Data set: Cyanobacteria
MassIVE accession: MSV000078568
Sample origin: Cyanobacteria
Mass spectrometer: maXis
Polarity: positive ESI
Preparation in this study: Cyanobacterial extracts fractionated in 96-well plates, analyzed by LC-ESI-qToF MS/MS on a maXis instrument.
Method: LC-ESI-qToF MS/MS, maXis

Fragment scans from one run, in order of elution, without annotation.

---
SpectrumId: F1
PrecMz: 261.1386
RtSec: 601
mz_values: [105.964,259.078,259.108,259.137,259.273]
intensity_values: [57,41,100,51,42]

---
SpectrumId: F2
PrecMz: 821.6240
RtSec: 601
mz_values: [158.957,229.076,262.926,283.261,306.906,309.890,322.860,348.985,362.915,378.923,396.929,400.896,412.175,412.919,429.323,431.189,455.283,459.902,469.921,479.159,535.800,566.892,571.475,617.854,662.808,669.413,688.950,772.041,817.410,817.555,818.038,818.537,818.591,818.666,819.481,820.066]
intensity_values: [57,75,70,64,60,83,60,73,65,56,81,73,64,60,78,56,62,56,56,56,59,57,56,68,70,70,60,59,86,90,65,100,71,60,59,62]

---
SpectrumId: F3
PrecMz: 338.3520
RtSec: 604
mz_values: [97.119,103.031,107.084,111.077,111.116,114.090,123.120,125.137,128.110,135.118,140.128,149.129,163.150,165.172,170.151,172.191,178.165,181.165,183.049,197.186,207.040,212.203,221.224,240.227,251.236,254.246,265.252,268.263,279.305,296.300,296.325,303.303,304.314,315.988,321.316,322.321]
intensity_values: [9,11,16,11,21,11,11,11,13,21,10,9,12,10,28,9,13,10,10,9,10,10,20,21,10,17,11,15,13,11,16,90,18,10,100,20]

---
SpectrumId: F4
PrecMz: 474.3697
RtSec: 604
mz_values: [133.085,172.112,199.035,206.076,225.886,233.185,241.190,242.004,249.068,250.067,270.990,289.027,301.139,301.180,305.135,324.998,338.053,361.192,366.175,381.690,406.193,413.262,414.270,415.280,417.255,418.262,419.255,456.001,459.277,460.299,471.103,472.262,472.323]
intensity_values: [46,54,29,32,37,30,32,34,33,37,34,39,34,38,56,32,39,65,45,45,34,96,36,32,100,34,31,44,30,37,42,51,40]

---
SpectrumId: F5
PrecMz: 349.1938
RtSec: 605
mz_values: [196.991,280.921,288.922,332.130,333.815,347.163,347.281]
intensity_values: [100,80,94,90,80,74,88]

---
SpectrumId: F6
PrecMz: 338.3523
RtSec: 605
mz_values: [95.085,97.099,109.100,111.116,114.091,121.098,128.102,135.115,139.114,142.122,149.132,151.146,153.128,153.165,156.143,163.148,177.163,184.171,185.176,192.182,212.209,223.237,225.222,226.217,237.222,240.235,251.236,254.245,265.254,268.263,296.294,303.303,304.307,321.313,322.316,335.219]
intensity_values: [8,10,6,8,15,8,6,13,10,6,7,8,9,5,6,9,8,16,9,6,11,8,8,22,5,11,12,10,9,8,6,36,7,100,14,5]

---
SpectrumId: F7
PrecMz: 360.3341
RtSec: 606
mz_values: [158.965,226.953,289.088,318.846,343.202,357.309,358.236]
intensity_values: [100,55,17,18,23,13,25]

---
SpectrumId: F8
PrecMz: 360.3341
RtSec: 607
mz_values: [119.921,131.086,158.961,226.947,227.147,250.892,278.219,282.695,357.212]
intensity_values: [42,27,95,100,46,27,30,52,29]

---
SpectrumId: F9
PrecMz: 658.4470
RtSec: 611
mz_values: [132.072,158.965,199.119,210.043,216.095,216.917,226.964,247.124,271.076,274.142,275.144,278.129,288.923,291.163,291.187,292.154,294.152,310.192,318.136,338.082,362.919,378.312,431.272,434.187,458.205,486.285,499.324,546.309,572.387,587.092,592.806,598.403,599.399,642.472,655.130,655.455]
intensity_values: [20,23,18,21,19,20,19,18,18,34,24,17,18,21,16,30,18,17,17,19,17,26,18,20,20,100,17,21,18,18,17,34,19,18,18,21]

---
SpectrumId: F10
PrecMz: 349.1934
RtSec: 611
mz_values: [158.960,203.107,281.905,309.267,318.164,346.158,347.127,347.166,347.284]
intensity_values: [83,76,64,72,100,72,47,76,67]

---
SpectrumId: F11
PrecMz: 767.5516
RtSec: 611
mz_values: [144.099,158.963,176.089,182.903,194.130,216.923,226.951,271.131,288.924,293.200,312.158,313.272,350.255,357.160,375.171,399.201,402.835,430.921,439.294,455.325,458.294,462.856,465.239,474.378,497.303,498.826,498.905,512.284,563.334,566.890,567.901,631.303,634.865,712.477,763.510,764.501]
intensity_values: [20,30,18,17,20,17,100,15,17,16,17,31,19,15,19,18,19,22,24,18,16,16,19,16,42,15,16,19,20,25,18,15,28,17,16,20]

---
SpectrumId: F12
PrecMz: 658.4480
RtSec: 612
mz_values: [148.094,150.128,185.892,200.143,211.084,219.156,224.139,226.964,229.124,234.104,246.153,247.145,248.148,257.144,264.148,265.959,274.139,276.144,292.154,293.167,310.164,330.171,347.055,393.215,409.175,426.262,470.927,486.281,487.274,495.263,520.053,546.307,598.409,599.405,602.537,656.188]
intensity_values: [46,36,38,36,36,57,50,36,60,40,96,62,46,42,36,37,85,51,95,39,55,55,41,42,40,65,41,95,68,39,39,63,100,52,39,38]

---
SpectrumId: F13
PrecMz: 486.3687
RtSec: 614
mz_values: [102.872,215.141,216.929,219.138,231.072,262.101,265.966,282.284,339.222,353.794,374.228,375.252,383.154,385.206,391.182,443.293,449.210,477.341,483.292,483.366,484.218]
intensity_values: [69,61,64,55,66,58,58,57,69,55,47,65,51,59,58,70,53,55,100,55,47]

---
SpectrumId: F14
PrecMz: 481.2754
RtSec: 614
mz_values: [119.071,148.110,149.099,176.110,204.101,217.157,222.110,226.949,265.962,291.245,303.950,334.242,343.258,346.088,347.107,347.870,349.175,352.250,411.251,414.271,441.285,465.392,474.306,475.803,479.227,479.369]
intensity_values: [26,37,32,35,35,24,100,28,25,28,36,25,27,24,24,24,24,26,34,23,18,29,29,35,29,69]

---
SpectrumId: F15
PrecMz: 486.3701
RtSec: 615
mz_values: [111.119,158.962,173.083,200.952,210.121,217.113,226.952,244.092,249.118,249.960,252.895,262.103,263.117,281.081,303.267,323.955,335.161,344.155,351.418,352.344,372.674,374.231,375.232,429.254,444.234,448.169,450.743,459.693,483.345,484.305,484.367]
intensity_values: [73,51,45,56,54,49,46,62,69,49,51,48,61,51,73,51,62,54,46,53,69,65,100,59,68,44,78,48,88,44,59]

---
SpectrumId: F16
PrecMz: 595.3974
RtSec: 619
mz_values: [109.104,132.851,136.107,136.907,149.043,184.898,226.949,228.099,233.173,274.983,327.004,331.172,341.366,362.922,388.847,389.853,394.377,395.005,414.766,425.170,451.394,459.020,474.957,524.292,525.293,526.293,529.317,559.411,563.821,577.135,580.482,584.863,592.380,592.487,592.628,593.369]
intensity_values: [73,83,67,64,70,77,66,69,66,66,62,69,72,81,73,58,81,56,62,59,64,72,62,64,100,77,77,56,61,75,72,67,69,61,56,80]

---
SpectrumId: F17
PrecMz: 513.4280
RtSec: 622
mz_values: [116.061,152.852,172.121,173.021,201.022,226.955,238.906,241.040,243.943,289.783,306.895,327.202,363.803,379.907,395.741,401.335,431.934,446.048,473.092,474.086,493.286,510.350,510.555,510.839,511.263,511.363]
intensity_values: [46,43,70,44,39,65,40,43,100,48,39,49,53,44,60,40,46,39,49,44,48,45,83,47,53,49]

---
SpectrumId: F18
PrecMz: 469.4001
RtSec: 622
mz_values: [116.055,128.141,173.115,177.110,224.146,227.099,229.074,266.966,287.794,300.970,333.972,335.928,343.096,381.155,395.156,404.948,405.140,420.101,425.334,427.286,428.297,446.990,466.237,466.357,466.814,467.353,467.832]
intensity_values: [49,50,43,52,50,51,50,50,40,41,52,64,50,64,44,52,43,52,53,100,61,56,57,40,56,68,78]

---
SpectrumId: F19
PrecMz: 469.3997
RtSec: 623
mz_values: [116.045,129.986,172.117,200.951,226.951,242.987,265.963,268.021,329.163,335.177,367.261,381.263,407.759,413.219,425.251,427.273,428.281,429.295,466.219,466.309,466.438,466.567,466.822,467.270,467.346,467.531]
intensity_values: [35,40,47,47,44,51,95,41,42,32,38,35,46,37,36,45,35,42,47,41,41,40,100,33,97,41]

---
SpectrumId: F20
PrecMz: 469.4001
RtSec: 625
mz_values: [116.056,129.990,151.076,172.112,180.113,197.970,199.094,200.952,215.127,216.923,242.931,264.931,265.958,268.027,283.171,303.104,313.278,316.296,359.134,378.030,403.279,424.276,424.321,427.277,428.291,429.276,452.367,456.265,466.324,466.527,467.214,467.348,467.792]
intensity_values: [22,24,18,51,16,16,19,18,17,21,16,19,100,16,17,21,22,19,21,20,18,22,19,44,17,13,16,16,24,29,13,38,28]

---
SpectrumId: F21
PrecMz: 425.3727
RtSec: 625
mz_values: [109.102,161.095,188.100,199.991,211.150,221.150,279.156,309.257,311.298,356.935,359.232,387.260,423.212]
intensity_values: [76,89,81,94,74,93,67,85,70,70,100,94,98]

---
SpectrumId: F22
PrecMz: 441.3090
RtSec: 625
mz_values: [184.884,231.154,239.020,287.815,306.889,315.158,320.020,341.230,371.151,372.166,374.810,380.107,400.120,425.371,429.361,438.244,438.277,438.369,439.225,439.256,439.290,439.337]
intensity_values: [37,41,34,30,34,54,36,44,29,34,33,30,40,37,40,29,33,38,36,72,100,42]

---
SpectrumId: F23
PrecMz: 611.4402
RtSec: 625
mz_values: [117.090,122.096,174.942,184.068,220.065,226.946,241.095,275.042,292.237,304.096,308.881,331.206,337.126,405.937,408.821,440.213,446.856,456.831,472.909,474.937,479.178,485.980,499.240,526.938,539.863,540.910,544.539,545.412,568.362,576.372,579.906,600.917,607.687,608.468,609.359,609.436]
intensity_values: [45,49,44,44,40,53,43,39,51,43,62,41,52,45,44,55,44,43,54,98,51,41,40,53,40,45,44,47,52,49,43,57,43,40,100,66]

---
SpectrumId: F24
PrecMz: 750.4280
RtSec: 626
mz_values: [226.950,693.347,694.351,709.380,710.383,711.379,711.497,712.385,713.386]
intensity_values: [4,7,3,100,48,44,2,22,5]

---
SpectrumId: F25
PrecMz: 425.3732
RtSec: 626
mz_values: [158.973,173.083,226.943,289.180,351.224,357.142,422.241,423.214]
intensity_values: [90,100,74,74,86,80,94,70]

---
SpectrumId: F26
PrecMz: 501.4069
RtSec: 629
mz_values: [158.962,159.968,184.888,226.950,227.952,235.238,265.963,289.153,291.231,294.941,304.086,318.182,320.863,334.150,353.230,362.922,362.959,374.910,374.960,391.257,427.286,430.920,434.316,437.237,441.297,442.303,443.312,444.306,457.294,458.128,459.212,476.967,497.796,498.324,498.818,499.281]
intensity_values: [22,6,8,100,7,8,6,6,7,5,7,8,6,6,8,9,7,6,7,7,9,12,9,6,17,7,7,7,6,6,6,9,9,7,9,5]

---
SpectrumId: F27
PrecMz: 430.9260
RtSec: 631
mz_values: [78.986,106.952,127.111,133.091,136.119,158.963,182.102,184.895,209.038,224.978,226.952,228.950,293.146,294.938,308.250,310.164,311.292,320.875,334.332,352.295,362.923,389.220,391.284,397.342,412.362,415.337,428.306,428.368,429.177,429.256,429.315,429.381]
intensity_values: [7,7,7,6,7,30,7,9,9,8,100,7,10,14,7,8,17,7,11,9,7,8,7,10,7,11,9,7,9,12,34,7]

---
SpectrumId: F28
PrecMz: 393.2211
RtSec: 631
mz_values: [96.966,145.099,149.021,160.124,166.089,173.125,187.151,213.164,226.950,255.026,257.965,292.758,299.298,306.896,313.161,331.173,362.188,391.111,391.190,391.264,391.294,391.323]
intensity_values: [81,57,66,73,67,50,50,63,100,70,71,71,50,63,54,67,59,66,60,53,39,50]

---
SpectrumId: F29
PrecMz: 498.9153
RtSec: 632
mz_values: [52.902,133.087,145.078,158.966,184.888,190.125,226.952,227.125,228.952,237.889,275.104,290.288,294.936,319.155,334.168,354.851,359.858,362.928,365.019,430.911,432.911,433.263,441.283,442.293,456.333,457.269,463.280,496.329,496.836,497.230,497.263,497.313]
intensity_values: [10,9,9,22,10,11,100,10,8,9,7,11,9,10,11,9,7,12,7,17,7,9,13,5,7,10,10,8,9,10,9,7]

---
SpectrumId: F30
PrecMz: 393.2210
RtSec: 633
mz_values: [123.940,145.101,147.114,149.024,151.142,165.159,185.131,216.914,248.239,275.266,306.899,311.111,311.269,323.232,391.205,391.268]
intensity_values: [92,67,86,100,90,82,90,71,76,94,71,75,75,84,76,71]

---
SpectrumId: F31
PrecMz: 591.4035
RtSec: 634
mz_values: [171.066,173.076,174.084,177.086,184.893,188.058,209.038,229.077,230.111,238.135,238.915,252.876,254.286,283.107,315.165,320.893,338.936,340.980,343.225,370.959,385.186,386.848,388.851,396.387,447.264,454.838,464.296,479.254,504.344,524.834,526.280,531.347,556.351,572.840,588.425,589.442]
intensity_values: [10,35,8,9,7,7,10,7,8,8,9,15,8,7,8,8,11,8,8,7,8,7,7,9,7,9,7,10,8,8,7,7,8,8,9,100]

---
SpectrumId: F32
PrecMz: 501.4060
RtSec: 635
mz_values: [98.007,115.040,158.964,162.044,173.075,184.890,211.077,226.951,227.961,294.934,316.172,333.110,334.160,354.255,362.926,370.334,375.233,375.260,388.850,411.255,415.049,430.904,437.239,439.778,440.279,441.298,457.120,458.940,459.313,485.331,486.331,497.587,499.213,499.248,499.346,499.374]
intensity_values: [11,15,20,14,11,21,13,100,10,11,16,12,10,17,8,10,17,10,10,11,13,19,11,11,13,13,11,11,11,10,10,12,10,11,10,12]

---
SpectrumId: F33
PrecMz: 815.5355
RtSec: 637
mz_values: [135.011,158.965,226.948,227.958,265.992,287.909,299.980,306.879,311.930,332.842,336.822,362.965,368.957,372.156,398.235,401.230,405.965,433.180,486.950,488.977,492.968,493.945,505.346,509.214,542.933,592.797,609.789,626.388,646.865,661.800,678.782,691.404,747.087,749.336,778.526,812.256]
intensity_values: [35,69,100,44,40,48,53,35,34,39,43,38,42,34,43,36,34,56,37,35,45,35,43,36,35,42,47,40,38,36,34,34,36,36,37,38]

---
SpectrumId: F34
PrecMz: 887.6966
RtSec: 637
mz_values: [200.958,226.952,238.909,243.939,296.941,300.749,353.054,391.911,404.695,416.868,441.297,442.304,443.301,444.314,459.237,465.210,469.363,470.370,471.285,471.388,473.377,478.943,507.133,533.256,546.975,560.254,591.267,607.284,608.301,609.283,643.261,697.513,741.544,827.722,866.851,885.595]
intensity_values: [5,26,5,5,5,6,5,6,6,6,100,24,15,5,5,6,26,8,6,7,7,5,5,9,5,5,7,15,8,5,5,5,5,5,6,13]

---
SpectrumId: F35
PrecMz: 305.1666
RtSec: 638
mz_values: [78.048,163.135,173.026,197.917,224.065,250.184,303.100,303.143,303.239]
intensity_values: [90,66,69,66,90,68,66,100,60]

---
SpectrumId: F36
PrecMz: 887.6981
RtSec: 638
mz_values: [129.988,184.979,190.133,226.951,227.216,294.944,310.982,341.035,363.003,441.297,442.299,442.382,443.306,444.304,469.305,469.364,470.369,471.359,472.475,483.337,493.317,499.885,505.006,533.252,566.886,581.911,591.248,604.811,606.278,607.289,608.289,611.919,718.733,815.879,817.505,885.585]
intensity_values: [2,3,2,6,3,3,2,3,2,100,32,2,12,4,3,33,6,3,3,5,3,2,2,4,3,3,2,3,4,6,4,2,3,3,3,8]

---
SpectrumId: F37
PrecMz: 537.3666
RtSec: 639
mz_values: [122.094,125.104,159.161,181.118,187.181,191.092,198.219,200.056,232.132,253.874,265.961,273.792,284.301,306.906,336.934,362.919,381.800,397.283,401.931,404.908,413.219,426.180,426.944,469.228,469.363,469.439,469.482,469.793,470.370,471.252,471.299,471.803,534.835,535.326]
intensity_values: [6,7,5,5,7,6,6,6,5,5,14,5,5,7,9,6,5,6,8,5,5,6,5,5,100,5,8,5,23,5,5,8,5,13]

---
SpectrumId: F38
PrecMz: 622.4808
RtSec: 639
mz_values: [133.097,158.960,173.102,199.086,201.071,216.926,226.960,249.137,268.957,293.198,310.305,319.141,324.267,376.078,377.399,404.924,421.901,422.777,424.243,426.245,470.357,481.271,485.406,503.321,589.362,605.913,618.647,619.370,619.412,620.173,620.417,620.505,620.872,620.921]
intensity_values: [55,48,45,50,79,51,60,43,59,44,57,57,45,61,46,45,44,54,44,51,67,48,45,45,49,38,45,45,99,43,100,46,44,39]

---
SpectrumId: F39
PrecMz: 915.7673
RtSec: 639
mz_values: [172.038,226.953,227.957,242.931,243.937,283.255,301.965,318.829,325.049,326.169,336.933,349.142,362.922,388.844,430.926,441.301,446.338,447.912,465.176,469.363,470.368,471.337,473.380,483.212,494.564,501.388,573.860,605.957,640.946,677.131,702.843,771.313,784.802,798.099,912.585,914.239]
intensity_values: [7,15,8,10,9,8,8,7,9,8,9,8,14,7,7,13,11,7,7,100,53,15,7,7,8,11,9,7,7,7,8,9,8,7,7,8]

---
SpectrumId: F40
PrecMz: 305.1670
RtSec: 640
mz_values: [158.967,212.229,303.100,303.158]
intensity_values: [64,95,100,72]
